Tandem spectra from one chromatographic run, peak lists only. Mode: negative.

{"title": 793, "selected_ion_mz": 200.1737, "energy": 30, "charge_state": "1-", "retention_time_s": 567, "MZ": [200.174,59.014], "abundance": [10000,90]}

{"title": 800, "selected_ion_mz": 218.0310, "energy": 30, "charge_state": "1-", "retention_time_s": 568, "MZ": [218.031,200.021,158.012,102.999,97.033,97.028,89.927,87.007,86.010,60.017,59.014], "abundance": [10000,249,159,125,129,175,108,221,198,209,349]}

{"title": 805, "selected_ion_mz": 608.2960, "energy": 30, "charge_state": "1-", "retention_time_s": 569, "MZ": [526.294,515.571,329.248,312.361,283.262,221.123,196.038,173.037,158.871,152.996,97.033,97.027,78.959,67.084], "abundance": [842,827,10000,789,1097,841,1693,760,759,1214,1218,1097,1010,931]}

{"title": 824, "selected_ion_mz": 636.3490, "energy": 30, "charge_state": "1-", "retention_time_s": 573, "MZ": [464.443,360.842,322.326,284.135,255.234,242.080,192.985,171.787,141.017,97.033,97.026,59.014], "abundance": [314,319,305,338,483,264,274,294,10000,1675,521,8350]}

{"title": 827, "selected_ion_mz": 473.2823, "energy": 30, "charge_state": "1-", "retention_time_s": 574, "MZ": [473.283,205.160,72.884,72.880], "abundance": [10000,127,64,80]}

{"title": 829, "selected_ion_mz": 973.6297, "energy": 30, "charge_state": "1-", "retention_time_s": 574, "MZ": [736.844,481.585,478.294,471.909,452.278,412.263,281.249,281.225,255.233,214.048,196.038,109.976,97.031,82.106], "abundance": [134,125,3796,129,539,141,10000,103,968,274,200,148,262,132]}

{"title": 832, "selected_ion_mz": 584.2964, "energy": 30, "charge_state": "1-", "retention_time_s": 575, "MZ": [502.294,305.249,279.188,146.842,97.034,97.028,75.103,61.988,61.042], "abundance": [2085,10000,433,499,887,2771,411,963,395]}

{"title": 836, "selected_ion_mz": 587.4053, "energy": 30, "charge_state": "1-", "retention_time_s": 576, "MZ": [513.369,502.671,305.247,288.326,288.293,263.869,242.080,224.068,201.201,168.043,116.916,97.031,78.959,59.014], "abundance": [2166,122,174,214,10000,117,258,808,139,163,118,544,379,851]}

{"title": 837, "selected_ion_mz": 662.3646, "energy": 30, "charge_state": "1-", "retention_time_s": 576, "MZ": [506.326,281.249,141.017,97.030,59.014], "abundance": [308,695,10000,240,9165]}

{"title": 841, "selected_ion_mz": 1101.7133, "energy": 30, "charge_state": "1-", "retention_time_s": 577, "MZ": [580.361,506.325,281.249,242.079,224.070,152.996,97.028,78.959], "abundance": [449,8809,10000,187,693,131,127,208]}

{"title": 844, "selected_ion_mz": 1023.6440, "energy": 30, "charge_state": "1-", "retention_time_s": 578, "MZ": [914.022,502.370,502.294,502.218,305.249,303.234,281.249,214.049,196.038,140.012,134.012,97.034,97.027,78.959], "abundance": [255,223,6895,218,10000,308,705,299,418,237,186,271,431,330]}

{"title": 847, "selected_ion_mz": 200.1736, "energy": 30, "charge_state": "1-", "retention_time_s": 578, "MZ": [200.174,97.031,59.014], "abundance": [10000,63,133]}

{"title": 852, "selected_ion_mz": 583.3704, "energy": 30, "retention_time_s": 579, "MZ": [509.330,284.258,283.255,282.252,281.249,97.028,78.959,72.049,72.045,61.988], "abundance": [982,2412,3171,4363,2507,1370,1204,3997,1791,10000]}

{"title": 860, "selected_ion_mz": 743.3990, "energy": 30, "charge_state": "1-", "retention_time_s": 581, "MZ": [743.399,600.889,581.308,554.051,528.291,419.257,283.264,241.012,211.926,198.190,161.082,152.996,97.030,78.959], "abundance": [10000,1129,1107,1185,1181,1531,8687,4600,1222,1131,6772,1930,1958,2822]}

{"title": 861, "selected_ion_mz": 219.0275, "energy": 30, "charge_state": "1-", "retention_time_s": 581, "MZ": [219.028,159.009,131.014,97.032,87.007,59.013], "abundance": [10000,515,199,145,422,181]}

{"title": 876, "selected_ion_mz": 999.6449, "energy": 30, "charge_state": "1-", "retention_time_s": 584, "MZ": [478.294,281.249,214.049,196.038,140.012,97.030,78.959], "abundance": [5747,10000,145,626,167,130,321]}

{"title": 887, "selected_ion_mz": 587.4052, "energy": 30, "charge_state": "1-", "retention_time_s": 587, "MZ": [513.369,330.709,288.327,288.293,288.268,288.260,242.081,224.069,169.831,152.996,129.013,97.031,78.959,59.014], "abundance": [2322,171,238,10000,195,377,228,792,168,192,171,669,278,1224]}

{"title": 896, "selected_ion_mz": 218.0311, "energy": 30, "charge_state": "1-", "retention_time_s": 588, "MZ": [218.031,202.845,202.823,175.996,158.012,97.031,87.007,86.010,81.076,75.080,70.964,60.017,59.014], "abundance": [10000,274,161,166,365,914,352,243,108,111,116,142,326]}

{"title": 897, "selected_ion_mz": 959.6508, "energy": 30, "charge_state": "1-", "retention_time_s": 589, "MZ": [480.298,479.296,478.294,283.256,282.252,281.249,281.223,214.049,196.065,196.038,152.996,140.012,97.028,78.959], "abundance": [614,923,5762,434,1284,10000,107,206,109,790,229,269,159,353]}

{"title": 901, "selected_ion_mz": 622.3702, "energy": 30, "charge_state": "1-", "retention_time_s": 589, "MZ": [478.296,281.248,209.203,202.184,141.017,140.922,134.167,97.031,59.014], "abundance": [1113,4294,771,812,10000,770,847,1213,7852]}

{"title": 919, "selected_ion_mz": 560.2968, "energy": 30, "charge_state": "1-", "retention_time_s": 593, "MZ": [478.294,281.249,214.048,196.038,140.012,97.034,97.027,78.959], "abundance": [2939,10000,238,933,244,141,179,302]}

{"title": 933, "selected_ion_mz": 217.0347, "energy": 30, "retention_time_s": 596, "MZ": [217.035,199.024,174.992,140.954,132.982,121.029,97.029,87.007,86.010,59.014], "abundance": [10000,188,3655,137,176,157,250,226,318,9019]}

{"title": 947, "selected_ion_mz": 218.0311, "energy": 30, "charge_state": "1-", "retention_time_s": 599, "MZ": [218.031,200.021,179.001,158.012,152.836,130.017,97.028,87.007,86.010,84.088,60.017,59.014], "abundance": [10000,181,79,127,75,82,127,248,123,68,83,200]}

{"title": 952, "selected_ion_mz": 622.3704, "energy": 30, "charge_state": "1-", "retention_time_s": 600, "MZ": [524.036,515.415,391.391,384.859,281.250,190.004,97.029,59.014], "abundance": [3987,4438,4304,4026,10000,4199,9141,5010]}

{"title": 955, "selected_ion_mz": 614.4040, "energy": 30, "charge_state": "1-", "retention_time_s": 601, "MZ": [543.883,540.366,451.281,406.669,318.788,309.295,281.056,213.219,168.043,166.218,97.028,78.959,60.043,59.014], "abundance": [761,10000,700,725,612,592,670,607,5444,671,1276,5107,686,1475]}

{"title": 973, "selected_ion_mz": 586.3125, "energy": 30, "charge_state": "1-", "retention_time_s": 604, "MZ": [504.310,330.976,307.264,214.050,199.072,196.039,140.965,140.012,97.032,78.959], "abundance": [2136,331,10000,311,350,939,280,367,490,321]}

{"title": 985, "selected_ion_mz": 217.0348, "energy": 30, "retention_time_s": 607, "MZ": [217.035,174.993,121.030,118.965,111.009,97.031,90.971,86.010,59.014], "abundance": [10000,3679,376,166,206,290,203,393,8779]}

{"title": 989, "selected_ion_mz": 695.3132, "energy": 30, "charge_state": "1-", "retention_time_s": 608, "MZ": [695.314,590.138,471.116,375.747,286.195,270.066,256.226,97.027,78.959,59.014], "abundance": [2771,227,228,232,218,251,216,247,254,10000]}

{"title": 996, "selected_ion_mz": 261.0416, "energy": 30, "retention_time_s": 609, "MZ": [261.043,243.031,218.031,217.036,199.170,143.984,131.014,130.017,129.021,121.029,113.888,97.029,53.066], "abundance": [4792,1512,1569,2979,358,348,3643,10000,3589,2133,429,1147,358]}

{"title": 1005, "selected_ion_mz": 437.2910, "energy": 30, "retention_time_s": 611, "MZ": [247.194,175.853,171.007,152.996,97.031,96.970,96.097,78.959,59.014], "abundance": [226,257,372,10000,450,244,210,2256,8120]}

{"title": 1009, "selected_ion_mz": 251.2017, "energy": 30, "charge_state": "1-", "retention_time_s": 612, "MZ": [251.202,232.994,134.988,97.031], "abundance": [10000,222,2593,216]}

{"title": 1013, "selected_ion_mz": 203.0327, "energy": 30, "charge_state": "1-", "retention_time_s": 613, "MZ": [203.036,121.030,97.033,97.028,59.014], "abundance": [754,10000,104,108,701]}

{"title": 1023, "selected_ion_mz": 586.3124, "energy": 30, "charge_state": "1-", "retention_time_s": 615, "MZ": [555.521,504.881,504.307,340.782,321.939,308.301,307.264,294.364,251.743,241.300,204.156,196.038,97.032,61.988], "abundance": [534,433,2379,486,499,378,10000,394,492,392,386,1221,1455,792]}

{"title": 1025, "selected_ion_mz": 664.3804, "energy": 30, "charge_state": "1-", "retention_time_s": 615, "MZ": [508.335,484.231,283.265,141.017,97.034,97.028,59.014], "abundance": [320,360,363,10000,259,421,9214]}

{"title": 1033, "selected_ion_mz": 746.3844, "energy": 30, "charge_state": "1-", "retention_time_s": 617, "MZ": [626.762,454.266,331.374,157.847,151.834,145.143,141.017,97.028,89.103,59.014], "abundance": [411,396,415,400,370,376,10000,448,399,5137]}

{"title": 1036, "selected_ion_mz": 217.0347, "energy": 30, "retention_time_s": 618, "MZ": [217.035,199.024,174.993,121.030,97.030,86.010,59.014], "abundance": [10000,180,2646,297,247,212,7100]}

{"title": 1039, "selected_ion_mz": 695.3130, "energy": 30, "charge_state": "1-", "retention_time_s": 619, "MZ": [695.313,653.296,597.346,488.169,315.313,152.141,119.918,97.031,97.025,78.959,59.014], "abundance": [3862,187,151,143,136,130,138,414,139,150,10000]}

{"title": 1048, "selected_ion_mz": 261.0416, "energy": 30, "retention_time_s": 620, "MZ": [261.042,243.032,231.018,218.032,218.013,217.034,201.165,201.145,182.909,131.014,130.017,129.021,121.030,97.029], "abundance": [5479,1969,299,1824,322,2935,376,328,296,3142,10000,3433,2396,1658]}

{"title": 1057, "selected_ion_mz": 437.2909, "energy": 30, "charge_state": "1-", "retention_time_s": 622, "MZ": [152.996,78.959,63.896,59.014], "abundance": [10000,1456,346,7227]}

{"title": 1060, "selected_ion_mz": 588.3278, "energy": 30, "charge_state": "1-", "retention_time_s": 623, "MZ": [506.324,494.248,379.345,309.280,218.986,196.038,193.813,164.198,97.031,78.959], "abundance": [1030,458,445,10000,491,554,487,391,2712,398]}

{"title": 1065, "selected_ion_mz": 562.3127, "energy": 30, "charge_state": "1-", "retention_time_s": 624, "MZ": [480.310,456.353,283.264,243.246,196.038,140.012,97.032,91.123,78.959,64.935], "abundance": [2856,295,10000,280,1118,324,359,287,499,265]}

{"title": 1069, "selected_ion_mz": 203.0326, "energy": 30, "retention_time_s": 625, "MZ": [203.035,178.794,121.030,97.032,97.027,59.016,59.014], "abundance": [908,100,10000,117,121,112,710]}

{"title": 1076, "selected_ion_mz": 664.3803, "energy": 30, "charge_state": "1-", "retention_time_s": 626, "MZ": [283.266,240.187,230.848,141.017,97.949,97.029,79.056,59.014], "abundance": [504,381,357,9644,357,842,386,10000]}

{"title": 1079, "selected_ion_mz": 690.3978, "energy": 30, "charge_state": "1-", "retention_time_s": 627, "MZ": [300.189,169.902,163.141,141.017,97.029,59.014,55.980], "abundance": [565,526,563,9097,995,10000,565]}

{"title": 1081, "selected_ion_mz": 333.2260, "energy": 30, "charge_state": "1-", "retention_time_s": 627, "MZ": [324.894,227.202,223.950,105.017,104.021,102.010,97.031], "abundance": [354,5425,345,10000,477,338,744]}

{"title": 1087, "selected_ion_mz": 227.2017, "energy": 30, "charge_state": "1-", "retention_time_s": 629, "MZ": [227.202,121.029], "abundance": [10000,217]}

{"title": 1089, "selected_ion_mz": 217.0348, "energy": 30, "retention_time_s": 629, "MZ": [217.035,199.023,174.993,127.091,121.029,111.093,111.009,97.029,86.010,59.014,57.027], "abundance": [10000,131,2299,119,225,113,191,280,169,5967,117]}

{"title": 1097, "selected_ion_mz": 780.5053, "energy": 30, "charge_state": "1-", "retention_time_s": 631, "MZ": [706.469,342.818,281.249,253.219,245.176,217.145,97.031,59.014], "abundance": [2654,869,10000,1614,1417,3567,1407,2144]}

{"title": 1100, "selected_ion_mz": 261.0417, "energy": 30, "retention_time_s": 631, "MZ": [261.042,243.032,218.031,217.034,200.950,138.987,131.014,130.017,129.021,121.030,116.986,97.027,59.014], "abundance": [4973,1689,1129,1837,525,316,3083,10000,2847,1146,289,629,300]}

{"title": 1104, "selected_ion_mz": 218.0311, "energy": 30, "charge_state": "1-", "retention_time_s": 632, "MZ": [218.031,200.021,171.044,158.012,97.031,87.007,86.010,62.942,60.017,59.014], "abundance": [10000,176,64,143,97,233,183,59,83,149]}

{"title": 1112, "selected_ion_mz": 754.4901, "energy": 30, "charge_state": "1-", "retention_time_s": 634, "MZ": [680.452,255.233,217.145,122.874,115.857,97.035,97.028,59.014,54.912], "abundance": [2357,4460,10000,333,342,745,1301,1810,352]}

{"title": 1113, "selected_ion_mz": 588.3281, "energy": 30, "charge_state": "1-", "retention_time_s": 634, "MZ": [506.325,475.713,373.803,362.880,346.221,309.280,309.250,214.048,196.037,176.824,152.995,140.013,97.028,78.959], "abundance": [2092,159,158,174,164,10000,212,207,673,139,145,190,184,306]}

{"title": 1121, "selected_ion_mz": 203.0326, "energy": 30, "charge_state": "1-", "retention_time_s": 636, "MZ": [203.034,121.030,97.028,59.014], "abundance": [574,10000,145,470]}

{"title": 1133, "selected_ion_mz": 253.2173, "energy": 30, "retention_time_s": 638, "MZ": [253.217,234.988], "abundance": [10000,95]}

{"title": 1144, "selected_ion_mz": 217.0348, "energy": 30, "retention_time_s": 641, "MZ": [217.035,199.025,174.992,148.886,132.982,121.029,97.028,87.006,86.010,72.044,59.014,54.930], "abundance": [10000,186,2200,117,155,249,225,132,184,769,5889,119]}

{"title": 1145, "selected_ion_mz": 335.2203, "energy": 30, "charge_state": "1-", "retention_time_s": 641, "MZ": [335.220,253.217,218.030,97.032,59.014], "abundance": [1355,10000,107,145,1015]}

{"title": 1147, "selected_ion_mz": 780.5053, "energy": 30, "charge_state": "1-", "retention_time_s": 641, "MZ": [706.464,475.775,460.978,281.248,231.163,217.144,215.999,114.993,97.034,97.028,71.939,59.014,58.038], "abundance": [2981,546,571,6948,495,10000,471,444,878,1153,3633,1803,553]}

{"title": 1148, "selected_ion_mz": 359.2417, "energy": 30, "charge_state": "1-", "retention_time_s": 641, "MZ": [292.159,289.962,277.217,254.220,253.217,175.823,105.017,104.021,101.033,97.029,59.064,59.014], "abundance": [313,392,5850,582,9922,297,10000,940,324,731,293,1410]}

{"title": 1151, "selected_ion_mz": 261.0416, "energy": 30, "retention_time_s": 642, "MZ": [261.042,243.031,218.031,217.035,142.817,131.014,130.017,129.021,121.029,97.029,71.944,71.940], "abundance": [4526,1626,1388,2864,301,3962,10000,3708,1405,850,1152,941]}

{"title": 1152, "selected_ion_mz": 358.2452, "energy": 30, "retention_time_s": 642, "MZ": [316.704,265.259,253.217,201.004,168.028,138.983,104.021,97.031,75.996], "abundance": [529,599,8608,646,496,582,10000,2856,506]}

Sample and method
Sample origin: Mus musculus
Mass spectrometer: Thermo Q Exactive Plus Orbitrap
Material: Neuro2A cells
Strain: N2A Piezo1 knockout cell line
Time: 48 hours after transfection
Method: negative ionization, reversed phase lipidomics
This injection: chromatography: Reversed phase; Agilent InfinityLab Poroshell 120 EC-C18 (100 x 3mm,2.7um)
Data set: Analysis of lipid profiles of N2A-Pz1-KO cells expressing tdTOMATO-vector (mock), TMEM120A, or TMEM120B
